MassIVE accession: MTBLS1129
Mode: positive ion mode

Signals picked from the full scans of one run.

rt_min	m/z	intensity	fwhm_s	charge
3.89	537.076	6.7e4	2	-
3.89	536.829	5.9e4	2	2
3.89	540.601	5.6e4	2	-
3.89	541.838	5.3e4	2	-
3.89	527.324	3.2e4	1	-
3.89	556.829	3.0e4	1	-
3.89	556.579	2.9e4	1	-
3.89	558.066	2.6e4	1	-
3.89	708.779	2.0e4	2	-
3.89	527.574	1.8e4	2	-
3.89	558.318	1.8e4	1	-
3.89	536.553	1.7e4	3	-
3.89	546.310	1.6e4	1	-
3.89	709.754	1.4e4	1	3
3.89	719.065	1.2e4	2	3
3.89	537.580	1.0e4	1	-
3.89	709.119	1.0e4	2	-
3.89	720.757	9.9e3	2	3
3.89	532.301	9.6e3	2	-
3.89	696.758	9.3e3	2	3
3.89	537.804	7.7e3	2	-
3.89	542.324	1.1e5	1	-
3.89	535.588	7.8e4	2	2
3.89	717.092	4.1e4	2	3
3.89	708.444	3.3e4	2	-
3.89	543.812	2.9e4	2	-
3.89	542.057	2.9e4	2	-
3.89	543.560	2.5e4	2	2
3.89	547.560	1.7e4	3	-
3.89	718.740	1.2e4	2	-
3.89	523.068	1.1e4	2	-
3.89	543.309	1.1e4	2	1
3.89	718.092	8.5e3	1	-
3.89	736.096	8.4e3	1	3
3.89	523.320	7.8e3	1	-
3.89	544.806	7.4e3	1	-
3.90	546.845	9.1e4	2	-
3.90	551.605	6.7e4	2	-
3.90	552.840	6.2e4	2	-
3.90	548.335	4.1e4	2	-
3.90	538.329	3.6e4	2	-
3.90	567.834	3.0e4	1	-
3.90	731.107	2.7e4	2	-
3.90	569.323	2.0e4	1	-
3.90	723.787	1.0e4	1	-
3.90	782.568	9.5e3	2	-
3.90	735.426	9.3e3	2	-
3.90	553.331	1.2e5	1	-
3.90	546.594	7.9e4	2	2
3.90	548.086	6.9e4	2	1
3.90	731.764	4.4e4	2	3
3.90	554.568	3.4e4	2	2
3.90	567.585	3.3e4	2	-
3.90	723.125	3.2e4	3	-
3.90	553.065	2.7e4	2	-
3.90	554.813	2.6e4	2	1
3.90	547.347	2.4e4	1	-
3.90	557.317	1.6e4	1	-
3.90	731.447	1.3e4	2	-
3.90	554.316	1.3e4	2	1
3.90	534.075	1.2e4	2	-
3.90	548.586	1.2e4	1	-
3.90	711.762	1.0e4	2	-
3.90	533.826	1.0e4	1	2
3.90	734.073	8.3e3	2	-
3.91	563.848	7.6e4	2	-
3.91	562.846	3.1e4	1	-
3.91	558.355	2.2e4	1	-
3.91	568.324	2.1e4	2	-
3.91	558.569	1.9e4	3	-
3.91	733.413	1.5e4	3	3
3.91	559.593	1.1e4	2	-
3.91	454.859	9.1e3	2	-
3.91	750.106	8.5e3	2	3
3.91	739.784	8.0e3	2	-
3.91	139.987	7.5e3	75	-
3.91	557.854	1.0e5	2	-
3.91	562.610	8.3e4	2	-
3.91	557.601	8.2e4	2	2
3.91	559.092	6.9e4	2	1
3.91	558.839	6.1e4	2	2
3.91	746.440	4.5e4	2	1
3.91	565.575	3.8e4	2	2
3.91	578.592	3.5e4	1	-
3.91	565.824	3.2e4	2	-
3.91	564.072	2.9e4	2	-
3.91	747.108	2.8e4	2	-
3.91	565.094	2.4e4	2	-
3.91	737.457	2.3e4	2	3
3.91	569.572	1.9e4	3	-
3.91	748.084	1.8e4	2	3
3.91	565.322	1.3e4	2	-
3.91	566.319	9.9e3	1	2
3.91	455.060	9.4e3	2	-
3.91	583.085	8.9e3	2	-
3.91	678.916	6.8e3	4	-
3.92	573.617	1.1e5	2	-
3.92	570.096	7.2e4	2	-
3.92	569.362	2.4e4	2	-
3.92	579.333	2.1e4	2	-
3.92	545.081	1.6e4	2	-
3.92	764.783	1.2e4	2	-
3.92	462.881	1.0e4	2	-
3.92	726.440	8.3e3	2	-
3.92	784.583	7.9e3	9	-
3.92	570.820	7.5e3	2	-
3.93	568.860	1.2e5	2	-
3.93	574.853	9.7e4	2	-
3.93	568.610	8.1e4	2	2
3.93	569.844	6.9e4	2	2
3.93	761.115	4.5e4	2	3
3.93	576.581	4.2e4	2	2
3.93	576.831	3.7e4	3	-
3.93	589.598	3.5e4	1	-
3.93	575.077	2.7e4	2	-
3.93	560.593	2.5e4	2	-
3.93	752.465	2.3e4	2	3
3.93	762.762	2.1e4	2	3
3.93	555.839	1.5e4	1	-
3.93	762.116	1.5e4	1	-
3.93	576.327	1.4e4	2	-
3.93	463.874	1.3e4	2	-
3.93	577.331	1.3e4	2	-
3.93	459.274	1.1e4	3	-
3.93	594.093	1.0e4	2	-
3.93	571.827	7.8e3	2	2
3.93	462.678	7.7e3	1	-
3.93	460.259	7.4e3	2	-
3.93	585.865	1.2e5	2	-
3.93	600.856	3.9e4	1	-
3.93	580.370	3.4e4	2	-
3.93	767.152	2.5e4	2	-
3.93	580.581	2.4e4	2	-
3.93	590.336	2.1e4	2	-
3.93	556.088	1.6e4	2	-
3.93	780.127	1.2e4	2	-
3.93	768.803	1.1e4	1	-
3.93	780.451	8.8e3	2	-
3.93	767.814	7.7e3	2	-
3.94	579.614	9.2e4	2	2
3.94	580.852	8.2e4	1	2
3.94	581.101	7.6e4	2	1
3.94	775.791	5.6e4	2	3
3.94	571.349	5.2e4	2	-
3.94	587.838	5.1e4	2	-
3.94	587.105	4.0e4	1	-
3.94	600.605	4.0e4	1	-
3.94	571.100	3.1e4	2	2
3.94	777.441	3.1e4	2	3
3.94	589.089	2.4e4	2	-
3.94	602.343	2.2e4	2	-
3.94	778.100	2.1e4	2	-
3.94	471.687	1.9e4	2	-
3.94	472.471	1.8e4	2	-
3.94	587.336	1.8e4	1	1
3.94	468.285	1.7e4	2	-
3.94	468.486	1.6e4	2	-
3.94	566.845	1.5e4	1	-
3.94	471.892	1.3e4	2	-
3.94	778.444	1.3e4	2	-
3.94	471.485	1.0e4	2	-
3.94	781.105	8.9e3	2	-
3.94	583.584	8.6e3	2	-
3.94	783.096	8.5e3	2	-
3.94	592.112	9.2e4	2	1
3.94	595.871	4.3e4	1	-
3.94	587.585	4.2e4	2	2
3.94	598.113	4.1e4	2	-
3.94	481.694	3.2e4	2	-
3.94	480.500	3.2e4	2	-
3.94	480.697	3.1e4	2	-
3.94	760.584	2.6e4	16	1
3.94	781.819	2.6e4	2	3
3.94	591.587	2.5e4	3	-
3.94	567.095	2.5e4	2	-
3.94	476.884	1.3e4	1	-
3.94	794.802	1.1e4	1	-
3.94	477.873	1.1e4	1	-
3.94	593.843	1.1e4	3	2
3.94	592.829	9.8e3	2	-
3.94	399.769	9.0e3	14	-
3.94	616.105	8.7e3	2	-
3.94	583.332	8.5e3	2	-
3.95	590.619	1.1e5	2	2
3.95	591.859	7.9e4	2	2
3.95	582.354	7.4e4	2	-
3.95	790.464	5.4e4	2	3
3.95	598.593	5.2e4	2	2
3.95	598.843	5.1e4	2	-
3.95	611.608	4.1e4	2	-
3.95	477.295	3.3e4	2	-
3.95	792.112	3.2e4	2	3
3.95	597.092	3.0e4	2	-
3.95	602.594	3.0e4	2	-
3.95	477.089	2.8e4	2	-
3.95	613.348	2.6e4	1	-
3.95	577.849	2.1e4	1	-
3.95	598.342	2.0e4	2	-
3.95	478.285	1.9e4	2	-
3.95	481.896	1.6e4	2	-
